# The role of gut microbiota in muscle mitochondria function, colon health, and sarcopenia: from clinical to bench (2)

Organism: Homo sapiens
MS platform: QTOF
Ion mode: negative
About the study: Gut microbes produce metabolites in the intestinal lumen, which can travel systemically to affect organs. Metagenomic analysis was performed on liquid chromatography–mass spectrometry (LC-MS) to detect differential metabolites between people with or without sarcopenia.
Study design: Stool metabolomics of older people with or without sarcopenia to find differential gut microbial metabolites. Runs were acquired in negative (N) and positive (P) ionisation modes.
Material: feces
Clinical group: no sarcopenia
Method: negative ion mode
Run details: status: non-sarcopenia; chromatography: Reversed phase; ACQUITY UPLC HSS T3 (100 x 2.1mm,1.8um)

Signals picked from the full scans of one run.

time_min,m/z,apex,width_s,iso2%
8.57,145.865,3.1e2,3,-
8.58,216.880,1.1e3,34,-
8.58,102.924,4.8e2,12,-
8.58,143.868,3.1e2,6,-
8.59,452.276,4.0e2,3,-
8.59,270.974,3.7e2,10,-
8.61,201.905,5.3e2,16,-
8.62,377.232,4.1e2,7,-
8.63,673.392,3.1e2,4,-
8.68,634.888,4.5e2,28,-
8.68,102.923,3.0e2,2,-
8.68,550.244,2.9e2,2,-
8.69,537.254,1.4e3,4,-
8.69,255.232,1.2e3,4,-
8.69,534.279,4.3e2,2,-
8.70,510.235,4.4e2,4,-
8.70,927.542,3.6e2,2,-
8.71,119.947,3.1e2,5,-
8.75,138.019,3.4e2,3,-
8.77,480.308,1.1e3,4,-
8.79,500.913,3.3e2,15,-
8.80,680.399,4.3e2,2,-
8.80,204.970,4.0e2,22,-
8.80,194.988,2.7e2,3,-
8.81,497.292,3.2e2,4,-
8.85,537.323,1.4e3,6,-
8.85,955.968,5.3e2,369,-
8.85,102.923,3.2e2,3,-
8.85,199.902,7.7e2,35,-
8.85,357.136,4.1e2,4,-
8.87,379.247,7.0e2,3,-
8.87,270.974,3.0e2,4,-
8.89,295.227,1.0e3,3,-
8.89,197.190,4.9e2,31,-
8.89,119.947,3.7e2,17,-
8.90,221.843,2.7e2,3,-
8.90,243.790,3.8e2,13,-
8.92,211.946,7.0e2,18,-
8.93,172.884,3.8e2,17,-
8.95,455.245,8.2e2,7,-
8.95,200.173,3.6e2,5,-
8.96,500.912,3.0e2,9,-
8.99,247.893,3.3e2,6,-
9.01,770.861,3.4e2,50,-
9.04,373.204,8.6e2,8,-
9.04,138.019,3.1e2,2,-
9.04,82.954,3.0e2,4,-
9.07,269.211,6.2e2,4,-
9.07,580.360,5.5e2,4,-
9.07,583.333,3.7e2,3,-
9.10,257.211,1.3e3,38,-
9.10,255.196,5.8e2,42,-
9.11,345.243,5.4e2,28,-
9.12,257.819,2.5e2,7,-
9.13,375.289,4.8e2,2,-
9.14,198.907,3.2e2,3,-
9.16,194.989,3.6e2,12,-
9.18,119.947,3.4e2,11,-
9.18,500.914,3.1e2,3,-
9.18,247.893,2.7e2,4,-
9.19,101.925,4.8e2,67,-
9.20,143.991,3.4e2,10,-
9.22,195.933,2.9e2,5,-
9.24,379.247,3.8e2,3,-
9.24,983.990,3.0e2,14,-
9.27,313.237,3.6e2,2,-
9.29,482.250,3.2e2,5,-
9.29,269.211,2.9e2,10,-
9.30,218.876,3.3e2,9,-
9.30,241.793,2.9e2,3,-
9.31,462.298,9.1e2,4,-
9.31,101.002,5.4e2,82,-
9.34,626.274,7.1e2,4,-
9.35,568.359,1.0e3,5,-
9.35,544.315,4.3e2,4,-
9.35,199.902,3.4e2,3,-
9.36,571.334,9.3e2,5,-
9.39,545.320,3.4e2,3,-
9.40,210.949,3.7e2,8,-
9.45,351.253,5.4e2,4,-
9.46,255.196,2.7e2,4,-
9.47,983.989,2.8e2,12,-
9.48,211.946,3.6e2,8,-
9.48,236.816,3.0e2,5,-
9.49,199.850,2.8e2,4,-
9.52,249.962,3.0e2,2,-
9.53,160.936,2.6e2,4,-
9.54,201.906,8.1e2,46,-
9.55,164.836,3.4e2,3,-
9.56,82.954,3.2e2,4,-
9.57,119.947,4.1e2,14,-
9.57,983.989,3.1e2,8,-
9.58,269.211,2.6e2,11,-
9.59,138.019,3.0e2,5,-
9.59,256.845,3.0e2,11,-
9.61,213.186,1.3e3,33,-
9.63,612.893,2.9e2,4,-
9.65,164.837,3.7e2,3,-
9.65,500.912,3.4e2,28,-
9.66,295.227,1.3e3,6,-
